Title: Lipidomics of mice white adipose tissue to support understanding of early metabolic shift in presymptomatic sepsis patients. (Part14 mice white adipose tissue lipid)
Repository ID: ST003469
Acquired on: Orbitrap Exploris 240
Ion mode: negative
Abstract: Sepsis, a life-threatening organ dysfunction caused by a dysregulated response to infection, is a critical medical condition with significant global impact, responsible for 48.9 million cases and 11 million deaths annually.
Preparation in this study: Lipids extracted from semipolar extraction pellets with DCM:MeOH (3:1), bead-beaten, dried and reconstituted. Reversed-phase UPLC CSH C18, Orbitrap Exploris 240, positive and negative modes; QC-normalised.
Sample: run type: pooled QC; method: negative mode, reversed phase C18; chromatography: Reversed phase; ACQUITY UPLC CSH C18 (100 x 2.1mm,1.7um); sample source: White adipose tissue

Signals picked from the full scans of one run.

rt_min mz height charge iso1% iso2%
10.79 1001.171 3.3e5 1 96 -
10.80 1105.112 3.6e6 - - -
10.81 1148.091 5.7e5 1 68 -
10.81 1136.064 4.5e5 1 82 -
10.83 1138.063 5.7e5 1 76 -
10.85 1147.090 6.3e5 - - -
10.87 584.526 6.1e5 1 46 -
10.87 788.581 5.2e5 1 48 15
10.97 996.077 3.7e5 1 75 78
11.00 891.176 2.5e6 1 84 -
11.00 801.126 1.8e6 1 77 -
11.00 804.119 5.8e5 - - -
11.00 1202.119 4.1e5 1 60 -
11.01 743.139 3.5e6 1 69 58
11.01 1135.131 1.2e6 1 50 29
11.01 1199.120 5.2e5 1 99 105
11.01 764.581 4.5e5 1 39 -
11.01 938.110 3.4e5 - - -
11.02 877.214 6.2e5 - - -
11.02 704.515 3.4e5 - - -
11.03 1131.133 2.9e6 1 107 105
11.03 705.512 1.3e6 1 40 12
11.03 777.473 5.9e5 1 39 13
11.04 1087.128 9.7e5 - - -
11.04 786.369 7.8e5 1 51 65
11.04 744.545 7.6e5 1 22 -
11.04 935.111 6.4e5 - - -
11.04 937.110 4.6e5 - - -
11.04 1178.177 3.9e5 - - -
11.04 1014.088 3.4e5 1 84 58
11.05 206.973 2.1e6 - - -
11.05 776.341 1.1e6 1 48 94
11.05 1085.128 1.0e6 - - -
11.05 878.215 5.0e5 1 88 -
11.05 780.336 3.9e5 1 50 24
11.07 1177.177 5.1e5 - - -
11.07 872.497 4.3e5 1 41 -
11.08 1139.154 1.1e6 1 97 101
11.08 1063.136 7.5e5 - - -
11.08 810.526 6.3e5 1 46 -
11.08 1088.145 6.2e5 - - -
11.08 818.591 6.1e5 1 45 18
11.08 856.607 6.0e5 1 62 17
11.08 256.955 3.6e5 - - -
11.08 1193.096 3.6e5 1 73 -
11.10 1090.159 7.4e5 1 59 -
11.12 1061.138 5.8e5 1 103 -
11.12 210.950 4.2e5 - - -
11.12 1191.100 3.5e5 1 118 -
11.13 750.544 2.2e6 1 49 14
11.13 1089.160 6.7e5 - - -
11.13 1064.136 4.9e5 1 85 -
11.15 1162.054 5.5e5 - - -
11.17 774.544 1.6e6 1 54 16
11.17 1160.054 4.0e5 1 103 -
11.18 1163.053 4.2e5 - - -
11.19 1152.027 3.5e5 1 77 64
11.20 983.205 9.2e5 1 91 83
11.21 1021.183 3.5e5 1 77 -
11.25 1187.136 5.4e5 - - -
11.25 936.112 5.1e5 - - -
11.27 1198.030 1.3e6 1 74 65
11.27 1196.031 7.9e5 1 96 -
11.27 1206.061 5.2e5 1 116 -
11.29 1188.137 4.7e5 1 104 68
11.30 1188.003 3.4e5 1 81 -
11.42 1071.169 2.6e6 1 97 95
11.47 1007.106 7.9e5 1 84 41
11.47 1070.115 4.1e5 - - -
11.47 981.015 3.8e5 - - -
11.48 996.077 2.7e6 1 82 96
11.48 1010.130 6.9e5 1 90 96
11.49 1072.102 3.7e5 1 79 -
11.49 789.144 3.6e5 1 78 60
11.49 1002.096 3.6e5 1 72 63
11.50 1006.105 9.9e5 - - -
11.50 978.018 9.8e5 - - -
11.50 980.016 6.0e5 - - -
11.50 976.020 5.8e5 1 84 -
11.51 977.153 2.1e6 1 84 72
11.51 1080.142 4.1e5 1 101 -
11.52 986.049 3.1e6 1 82 -
11.52 861.184 1.1e6 1 77 65
11.52 815.178 9.6e5 1 73 55
11.52 950.160 4.6e5 - - -
11.52 674.513 3.6e5 - - -
11.53 979.018 6.5e5 - - -
11.55 949.159 5.5e5 - - -
11.56 951.158 4.5e5 1 59 -
11.76 1152.026 5.0e5 1 86 69
11.76 1151.028 3.4e5 - - -
11.78 205.840 4.3e5 - - -
11.79 1072.168 5.3e5 1 91 -
11.79 1139.153 4.9e5 1 95 93
11.82 953.121 8.3e5 1 85 -
11.82 1131.132 4.2e5 1 100 99
11.83 219.845 6.2e5 - - -
11.83 1063.137 4.0e5 - - -
11.84 701.532 1.6e6 - - -
11.84 956.122 3.9e5 - - -
11.85 844.607 4.5e5 - - -
11.87 700.528 3.7e6 - - -
11.87 1028.160 3.0e6 1 56 27
11.87 955.121 6.7e5 - - -
11.88 702.535 4.2e5 1 18 -
11.90 1208.058 4.6e5 1 72 52
11.91 1198.030 9.0e5 1 76 75
11.91 1196.031 6.1e5 1 94 -
11.91 1206.058 4.0e5 1 96 -
11.92 768.555 4.9e5 1 47 15
11.92 221.842 4.2e5 - - -
11.93 207.837 4.5e5 - - -
11.95 1071.169 5.3e5 - - -
11.96 215.868 3.6e5 - - -
12.01 1161.218 4.0e5 1 103 -
12.02 1115.212 6.7e5 - - -
12.02 1153.187 3.4e5 1 69 65
12.03 1116.213 7.6e5 1 97 67
12.03 1229.204 4.9e5 1 91 109
12.03 1146.102 4.9e5 - - -
12.03 1242.075 4.5e5 1 76 71
12.03 1252.104 4.5e5 1 73 51
12.05 1148.108 5.4e5 1 71 55
12.05 1162.056 4.1e5 - - -
12.06 1060.224 5.2e5 - - -
12.07 1147.104 4.6e5 - - -
12.07 818.531 4.0e5 - - -
12.07 1171.217 3.7e5 1 102 99
12.11 1057.224 8.3e5 1 98 91
12.14 878.135 3.9e5 1 74 -
12.14 1061.221 3.4e5 - - -
12.18 1017.197 6.5e5 1 42 26
12.19 1079.188 1.8e6 1 86 82
12.19 1029.191 1.6e6 1 102 58
12.19 1001.172 1.4e6 1 94 -
12.19 875.144 9.9e5 - - -
12.19 1110.123 9.5e5 1 94 85
12.19 803.628 8.7e5 1 46 14
12.19 1099.174 3.8e5 1 110 -
12.20 965.195 3.2e6 1 93 90
12.20 1102.088 2.4e6 1 75 52
12.20 1100.090 2.1e6 1 97 -
12.20 1138.064 1.8e6 1 75 65
12.20 1003.170 1.7e6 1 72 50
12.20 1092.058 1.5e6 1 78 65
12.20 1136.065 1.3e6 1 96 -
12.20 1090.060 1.0e6 1 104 -
12.20 1128.037 7.1e5 1 81 -
12.20 803.104 6.8e5 - - -
12.20 726.544 5.6e5 1 47 13
12.20 1127.043 3.7e5 - - -
12.20 203.087 3.3e5 - - -
12.23 893.155 2.3e6 1 88 78
12.23 1016.197 1.4e6 - - -
12.23 1127.169 1.3e6 1 98 88
12.23 876.145 7.3e5 - - -
12.23 805.104 3.8e5 1 55 27
12.23 1071.105 3.5e5 - - -
12.24 877.139 6.9e5 - - -
12.24 1095.057 6.5e5 1 55 -
12.24 804.105 4.5e5 - - -
12.24 1072.106 4.1e5 1 73 -
12.24 1126.035 3.9e5 - - -
12.24 776.560 3.7e5 1 49 -
12.24 1131.172 3.5e5 - - -
12.27 1070.111 4.3e5 - - -
12.27 1062.065 4.1e5 1 69 60
12.30 1208.057 3.8e5 1 71 61
12.31 1028.159 3.2e6 1 53 -
12.31 806.591 6.7e5 1 53 17
12.31 1198.029 6.7e5 1 78 69
12.32 1196.029 4.6e5 1 95 -
12.37 1151.188 3.7e5 - - -
12.37 1179.198 3.6e5 1 91 60
12.38 1115.212 8.8e5 1 102 105
12.38 1229.204 5.8e5 1 104 -
12.38 1240.076 5.2e5 1 106 -
12.38 1152.189 4.5e5 1 111 79
12.39 1232.196 5.7e5 - - -
12.40 1161.218 8.3e5 1 104 -
12.40 1252.104 7.1e5 1 72 54
12.41 1242.075 9.0e5 1 83 71
12.42 1231.199 7.5e5 - - -
12.42 1233.190 4.7e5 - - -
12.43 1250.106 4.7e5 1 114 -
12.54 1034.097 1.4e6 - - -
12.57 1047.125 3.4e6 1 82 46
12.57 1045.127 3.2e6 - - -
12.57 1036.096 2.1e6 - - -
12.57 1038.093 1.5e6 - - -
12.57 1035.099 1.1e6 - - -
12.58 1040.090 5.8e5 1 59 17
12.60 1106.137 4.4e5 1 65 -
12.62 1037.096 1.5e6 - - -
12.62 965.266 5.3e5 - - -
12.62 956.121 3.5e5 - - -
12.63 1038.230 2.4e6 1 53 -
12.63 1039.093 9.4e5 - - -
12.63 963.269 7.6e5 - - -
12.63 1131.132 5.9e5 1 94 106
